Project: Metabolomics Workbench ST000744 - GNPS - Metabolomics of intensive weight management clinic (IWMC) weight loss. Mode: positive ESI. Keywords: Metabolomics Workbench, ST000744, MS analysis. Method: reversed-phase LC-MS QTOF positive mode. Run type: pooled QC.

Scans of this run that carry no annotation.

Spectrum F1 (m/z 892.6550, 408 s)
{"mz_values": [184.0718,810.6163,834.6086,892.6577],
 "intensity_values": [7,4,100,20]}

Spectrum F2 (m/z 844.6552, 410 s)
{"mz_values": [184.0725,786.6028,844.6461],
 "intensity_values": [11,100,32]}

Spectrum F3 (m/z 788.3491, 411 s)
{"mz_values": [124.9994,184.0726,185.0752,186.0769,786.0925],
 "intensity_values": [7,100,48,24,11]}

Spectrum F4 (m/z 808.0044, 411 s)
{"mz_values": [146.9823,184.0732,603.5381,625.5189,749.5080,786.6015,787.6052,788.6102],
 "intensity_values": [6,47,14,55,78,79,100,36]}

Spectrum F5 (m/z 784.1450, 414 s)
{"mz_values": [184.0737,185.0766],
 "intensity_values": [100,6]}

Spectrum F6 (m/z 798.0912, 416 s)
{"mz_values": [184.0724,185.0757,750.5046,786.6049,787.6080,798.0872],
 "intensity_values": [100,9,4,34,34,12]}

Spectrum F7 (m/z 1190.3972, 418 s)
{"mz_values": [184.0765,259.1714,749.5137,760.5905,774.6187,783.5917,784.5755,786.6060,787.6060,788.6008,797.5833,808.5869,809.5870,809.6171,810.6010,811.5891,812.6231,813.6266],
 "intensity_values": [12,7,10,6,7,4,5,100,30,10,8,78,7,7,14,6,7,5]}

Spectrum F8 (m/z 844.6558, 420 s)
{"mz_values": [184.0728,786.6024,844.6456],
 "intensity_values": [12,100,37]}

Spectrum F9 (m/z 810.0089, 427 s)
{"mz_values": [184.0726,626.5825,750.5616],
 "intensity_values": [100,5,7]}

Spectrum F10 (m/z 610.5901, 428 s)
{"mz_values": [59.0626,264.2705,282.2840,311.2643,312.2610,313.2627,337.2769,338.2762,339.2836,534.5297,534.5627,552.5492,573.4895,575.4940,593.5094,610.5886],
 "intensity_values": [11,1,1,1,3,2,2,3,2,3,1,1,1,13,2,100]}

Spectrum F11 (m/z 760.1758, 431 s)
{"mz_values": [184.0735,185.0762,742.6293],
 "intensity_values": [100,15,5]}

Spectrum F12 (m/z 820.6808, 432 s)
{"mz_values": [184.0739,762.6049],
 "intensity_values": [30,100]}

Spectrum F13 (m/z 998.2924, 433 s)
{"mz_values": [221.0830,223.0636,266.9988,281.0500,297.0847,341.0203,355.0721,371.1026,415.0388,429.0889,445.1221,503.1104,519.1414,963.2574,998.2939],
 "intensity_values": [1,1,1,5,1,5,16,18,1,12,11,7,3,12,100]}

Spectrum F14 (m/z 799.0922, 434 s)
{"mz_values": [184.0731,185.0760,186.0771,785.6412,788.6142,789.6206,799.0817],
 "intensity_values": [100,23,7,5,8,5,4]}

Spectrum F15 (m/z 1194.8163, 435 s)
{"mz_values": [619.2943,675.3771,731.4178,785.3546,785.6618,788.6198,788.6451,807.6451,808.6454,810.6190,811.6175,811.6670,812.6715,838.6324,838.6651,841.4268,953.5281,1194.8280],
 "intensity_values": [2,2,7,3,2,4,2,4,5,3,3,3,2,2,2,5,2,100]}

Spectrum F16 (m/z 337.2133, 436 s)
{"mz_values": [59.0626,337.2140],
 "intensity_values": [100,44]}

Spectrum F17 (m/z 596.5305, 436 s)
{"mz_values": [297.2319,299.2585,311.2547,325.2657,325.2781,337.2736,339.2859,477.3891,561.4883,579.4822,596.5348],
 "intensity_values": [5,45,10,5,9,43,4,9,100,9,50]}

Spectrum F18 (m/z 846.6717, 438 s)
{"mz_values": [184.0733,788.6180],
 "intensity_values": [14,100]}

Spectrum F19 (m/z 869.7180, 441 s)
{"mz_values": [184.0727,811.5930,811.6689,869.7138],
 "intensity_values": [14,7,100,18]}

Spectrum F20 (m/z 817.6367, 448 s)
{"mz_values": [184.0723,185.0757,186.0787,758.5688,758.6100,759.5748,817.6459],
 "intensity_values": [11,3,2,1,1,11,100]}

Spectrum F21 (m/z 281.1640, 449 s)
{"mz_values": [121.0286,149.0226,150.0260,151.0279,206.0875,207.0921,281.1651],
 "intensity_values": [6,55,72,100,7,20,19]}

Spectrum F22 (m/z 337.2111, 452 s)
{"mz_values": [59.0626,279.0884,337.2138],
 "intensity_values": [100,10,59]}

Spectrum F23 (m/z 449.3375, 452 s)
{"mz_values": [59.0623,162.9450,222.0176,262.2565,410.3117,419.3114,419.8139,449.3413],
 "intensity_values": [53,5,3,2,6,25,4,100]}

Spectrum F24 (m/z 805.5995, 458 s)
{"mz_values": [143.1148,143.1532,184.0721,385.2685,386.2793,420.3241,421.3242,622.4760,622.5059,664.5490,664.5879,746.4681,746.6176,747.5967,774.6693,787.5923,797.6556,805.6078],
 "intensity_values": [2,9,8,7,12,4,4,2,1,2,2,2,2,3,1,1,3,100]}

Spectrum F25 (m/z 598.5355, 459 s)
{"mz_values": [299.2611,313.2734,325.2730,327.2788,339.2925,563.5056,563.5601,581.5225,598.5345],
 "intensity_values": [29,19,16,6,31,100,4,17,51]}

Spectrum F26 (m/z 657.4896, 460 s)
{"mz_values": [309.0526,592.3828,657.4957],
 "intensity_values": [11,3,100]}

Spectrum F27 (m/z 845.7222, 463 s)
{"mz_values": [184.0729,787.6710,845.7228],
 "intensity_values": [15,100,22]}

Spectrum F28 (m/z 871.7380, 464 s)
{"mz_values": [184.0729,813.6863,871.7364],
 "intensity_values": [15,100,18]}

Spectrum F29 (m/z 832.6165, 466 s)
{"mz_values": [184.0736,612.6119,627.5485,630.6193,634.6138,649.5174,652.6260,670.6404,691.6052,729.5444,773.5138,774.6387],
 "intensity_values": [34,6,4,7,4,33,23,54,23,6,38,100]}

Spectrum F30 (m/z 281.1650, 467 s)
{"mz_values": [149.0224,150.0259,151.0273,206.0891,207.0909,281.1648],
 "intensity_values": [56,75,100,10,19,26]}

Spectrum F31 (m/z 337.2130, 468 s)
{"mz_values": [59.0626,337.2167],
 "intensity_values": [100,65]}

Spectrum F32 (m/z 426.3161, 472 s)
{"mz_values": [118.9245,162.9458,184.0654,239.1538,243.1351,262.2602,409.4077,417.3036,417.3259,426.3159],
 "intensity_values": [5,13,3,4,5,4,9,18,12,100]}

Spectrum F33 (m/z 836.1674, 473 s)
{"mz_values": [652.5987,653.6032,776.5868,777.5945],
 "intensity_values": [32,53,45,100]}

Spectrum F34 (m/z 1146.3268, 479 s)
{"mz_values": [221.0825,266.9986,281.0510,297.0807,341.0183,355.0703,371.1011,415.0338,429.0896,445.1203,503.1077,519.1417,577.1351,651.1495,741.2012,1095.2755,1111.2915,1146.3322],
 "intensity_values": [1,1,3,1,3,13,12,1,11,11,4,2,1,1,1,1,13,100]}

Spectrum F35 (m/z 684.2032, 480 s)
{"mz_values": [147.0653,207.0319,221.0841,266.9989,281.0512,295.1029,341.0193,355.0712,400.9866,429.0901,684.2046],
 "intensity_values": [2,3,6,3,4,2,21,15,3,34,100]}

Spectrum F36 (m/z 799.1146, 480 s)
{"mz_values": [113.1283,149.0263,184.0764,252.2675,264.2681,278.2754,391.2777,391.2968,392.2916,600.6030,618.6228,780.6642,780.7063,781.6998,799.1256],
 "intensity_values": [4,9,100,8,8,4,13,22,23,16,16,29,16,22,7]}

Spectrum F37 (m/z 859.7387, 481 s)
{"mz_values": [184.0732,801.6867,859.7317],
 "intensity_values": [14,100,28]}

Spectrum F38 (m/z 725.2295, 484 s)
{"mz_values": [335.1183,609.3925,643.5283,665.4780,666.4844,725.2297],
 "intensity_values": [5,4,100,12,8,16]}

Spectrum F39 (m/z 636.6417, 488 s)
{"mz_values": [59.0626,250.2504,264.2699,282.2777,337.2771,339.2871,578.5825,600.6142,601.4924,601.5472,618.6185,636.6340],
 "intensity_values": [5,6,22,6,9,13,4,16,6,10,82,100]}

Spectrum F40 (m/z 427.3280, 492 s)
{"mz_values": [71.0867,86.0953,104.1050,105.0316,118.9210,139.1148,162.9485,163.9477,184.0756,185.1170,222.0232,264.2635,264.2783,295.2114,406.3320,418.3200,418.8359,427.3287],
 "intensity_values": [2,2,2,3,3,2,15,2,5,10,5,4,2,7,4,35,10,100]}

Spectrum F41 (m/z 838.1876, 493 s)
{"mz_values": [654.6173,655.6211,778.6104,779.6124,838.1858],
 "intensity_values": [41,46,60,100,14]}

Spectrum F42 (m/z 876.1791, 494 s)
{"mz_values": [184.0723,816.6989,817.7059,818.6832,818.7142,837.6851,838.6867,846.1657,846.6677,876.1811],
 "intensity_values": [100,9,93,6,10,12,13,18,5,49]}

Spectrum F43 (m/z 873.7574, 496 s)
{"mz_values": [184.0731,815.7035,873.7540],
 "intensity_values": [13,100,22]}

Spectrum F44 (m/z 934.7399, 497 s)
{"mz_values": [184.0721,656.5944,876.6876,934.7316],
 "intensity_values": [8,32,100,93]}

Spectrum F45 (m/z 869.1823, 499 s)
{"mz_values": [184.0729,654.6133,778.6030,779.6074,782.5578,809.6293,809.6683,810.6000,811.6014,811.6535,836.7116,837.6830,838.6793,838.7093,841.6084,863.6877,869.1766],
 "intensity_values": [11,11,26,6,9,11,4,32,47,7,4,100,12,8,25,5,37]}

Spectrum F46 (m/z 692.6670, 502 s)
{"mz_values": [59.0619,301.1427,302.1432,413.2667,414.2711,616.5964,692.6664],
 "intensity_values": [7,6,4,17,23,1,100]}

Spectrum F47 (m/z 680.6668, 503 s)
{"mz_values": [59.0624,495.2661,551.3264,604.6061,607.3912,663.4530,680.6686],
 "intensity_values": [11,14,16,4,23,75,100]}

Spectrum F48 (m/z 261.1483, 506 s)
{"mz_values": [98.9758,99.9800,140.0026,141.0014,141.0444,158.9979,159.0382,159.9992,160.0388,200.0602,201.0056,201.0344,201.0578,201.1161,242.9676],
 "intensity_values": [100,14,36,14,13,22,25,24,13,10,10,18,22,18,8]}

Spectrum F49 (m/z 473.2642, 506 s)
{"mz_values": [59.0619,157.0383,200.0616,301.1405,353.1911,413.2644,473.2680],
 "intensity_values": [14,2,2,2,3,47,100]}

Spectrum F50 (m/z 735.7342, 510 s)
{"mz_values": [59.0637,88.1136,184.0746,262.2422,264.2664,282.2837,356.9688,630.5958,630.6240,648.6113,648.6487,718.5354,735.7340],
 "intensity_values": [1,16,3,1,3,1,1,5,12,4,5,1,100]}

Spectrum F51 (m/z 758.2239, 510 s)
{"mz_values": [147.0651,184.0721,207.0318,221.0839,266.9998,281.0506,295.1031,326.9664,341.0178,355.0706,415.0365,429.0893,503.1087,741.1991,758.2223],
 "intensity_values": [2,3,2,5,1,20,1,2,10,7,7,12,17,1,100]}

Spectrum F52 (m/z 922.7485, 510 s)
{"mz_values": [301.1357,644.5885,778.6025,837.6834,922.7386],
 "intensity_values": [4,100,6,12,85]}

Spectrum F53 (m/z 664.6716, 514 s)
{"mz_values": [59.0621,278.2846,279.2875,280.2898,439.2065,440.2074,495.2619,496.2703,551.3276,552.3369,607.3884,608.3947,628.6343,629.5478,646.6412,647.5485,647.6677,664.6688],
 "intensity_values": [7,6,7,3,3,4,7,18,5,19,2,26,4,2,39,3,3,100]}

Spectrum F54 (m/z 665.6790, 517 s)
{"mz_values": [278.2809,440.2054,441.2036,496.2711,497.2679,552.3535,553.3239,553.3501,608.3734,609.3936,609.4167,630.5398,645.6426,647.6266,647.6484,647.6866,648.6262,665.6724],
 "intensity_values": [4,5,4,17,24,9,16,11,9,25,7,14,5,7,22,7,8,100]}

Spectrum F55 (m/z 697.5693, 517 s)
{"mz_values": [59.0623,175.1517,293.2111,294.2108,311.2207,311.2386,312.2238,369.3508,370.3557,413.2601,580.5314,582.5464,620.6413,662.5777,680.5756],
 "intensity_values": [13,6,16,9,16,8,18,74,100,7,8,14,6,5,62]}

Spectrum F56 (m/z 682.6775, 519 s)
{"mz_values": [59.0622,369.3548,496.2701,497.2682,552.3282,553.3367,608.3895,609.3990,619.6250,665.4623,682.6849],
 "intensity_values": [6,5,4,7,3,11,4,13,5,69,100]}

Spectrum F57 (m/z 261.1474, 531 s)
{"mz_values": [98.9784,99.9805,140.0005,141.0044,158.9941,159.0334,160.0289,160.0423,201.0534,242.9772,244.1535],
 "intensity_values": [100,30,45,9,14,29,10,5,27,12,12]}

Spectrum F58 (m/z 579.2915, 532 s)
{"mz_values": [301.1415,579.2943],
 "intensity_values": [100,18]}

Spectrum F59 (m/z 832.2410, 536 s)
{"mz_values": [207.0326,221.0841,266.9992,281.0515,295.1024,341.0186,355.0710,400.9873,415.0384,429.0892,503.1095,577.1284,815.2162,832.2430],
 "intensity_values": [1,6,2,10,1,4,30,1,4,6,6,3,1,100]}

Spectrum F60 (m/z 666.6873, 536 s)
{"mz_values": [59.0617,175.1449,265.2721,278.2873,279.2882,280.2942,311.2925,369.3489,497.2636,565.5535,610.3724,613.6546,630.6534,631.5654,631.6513,648.6597,649.6102,666.6837],
 "intensity_values": [4,1,1,2,4,3,2,10,2,2,2,2,4,3,1,30,2,100]}

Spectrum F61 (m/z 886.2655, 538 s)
{"mz_values": [71.0615,285.2238,549.4832,573.4852,575.5038,587.4539,587.4817,589.4836,599.5028,599.5374,706.7023,724.7206,804.5559,851.7261,868.6100,869.7141,869.7612,886.2725],
 "intensity_values": [13,4,6,13,11,7,6,73,31,5,10,6,7,34,4,16,7,100]}

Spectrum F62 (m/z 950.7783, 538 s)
{"mz_values": [672.6263,672.6841,890.6453,933.7546],
 "intensity_values": [100,4,5,13]}

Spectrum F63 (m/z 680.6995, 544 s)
{"mz_values": [495.2651,551.3269,607.3920,663.4554,680.7007],
 "intensity_values": [17,21,32,100,26]}

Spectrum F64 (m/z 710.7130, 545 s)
{"mz_values": [59.0625,88.1115,410.3728,411.3472,439.3799,439.4060,465.3946,467.4176,493.4281,521.4595,549.4976,623.6520,647.6522,652.6672,675.6367,686.6359,686.6664,710.7186],
 "intensity_values": [6,6,2,13,13,3,12,3,44,24,11,4,2,3,4,4,3,100]}

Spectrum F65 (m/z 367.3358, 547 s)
{"mz_values": [88.1125,89.1154,322.3093],
 "intensity_values": [100,33,4]}

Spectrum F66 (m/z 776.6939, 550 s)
{"mz_values": [88.1134,184.0720,360.3430,505.3909,549.4871,577.5214,625.5258,635.5187,640.6224,675.6642,680.6027,716.4483,716.4686,716.5630,758.6276,759.6583,759.7256,776.6851],
 "intensity_values": [8,1,1,2,3,2,1,2,2,1,1,3,1,2,1,1,2,100]}

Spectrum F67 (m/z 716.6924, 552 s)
{"mz_values": [59.0622,714.3889,716.6946],
 "intensity_values": [14,1,100]}

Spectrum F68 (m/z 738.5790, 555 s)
{"mz_values": [59.0626,80.9488,437.3708,438.3854,439.3477,439.3761,440.3958,441.3821,464.3799,465.3899,519.4483,576.5190,577.5117,605.5481,680.6248,721.5917,721.6371,738.5882],
 "intensity_values": [1,2,1,1,1,2,1,2,3,2,2,2,4,1,22,1,1,100]}

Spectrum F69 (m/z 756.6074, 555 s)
{"mz_values": [184.0717,337.2444,397.2931,416.3062,636.5462,696.5822,756.6070],
 "intensity_values": [2,13,2,2,1,28,100]}

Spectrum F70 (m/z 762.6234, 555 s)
{"mz_values": [184.0722,463.3803,465.3943,491.4093,517.4272,519.4421,545.4595,547.4765,573.4883,601.5234,680.6235,702.6100,745.6334],
 "intensity_values": [5,14,35,18,7,7,13,10,13,17,100,5,7]}

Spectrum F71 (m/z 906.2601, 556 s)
{"mz_values": [207.0323,221.0835,266.9989,281.0513,295.1013,341.0174,355.0705,415.0362,429.0891,503.1051,651.1492,889.2375,906.2599],
 "intensity_values": [1,5,1,5,2,6,16,2,23,3,1,2,100]}

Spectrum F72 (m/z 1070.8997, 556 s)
{"mz_values": [413.2680,663.4326,680.6181,1070.8982],
 "intensity_values": [66,5,100,96]}

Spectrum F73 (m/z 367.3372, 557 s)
{"mz_values": [88.1128,89.1159,367.3363],
 "intensity_values": [100,35,29]}

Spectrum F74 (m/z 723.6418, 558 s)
{"mz_values": [59.0633,88.1123,339.2802,340.2846,423.3896,424.3818,495.2820,551.3307,607.3765,607.4044,636.6639,663.4528,688.6206,688.7054,723.6378],
 "intensity_values": [6,47,3,3,3,3,3,8,4,9,19,62,9,3,100]}
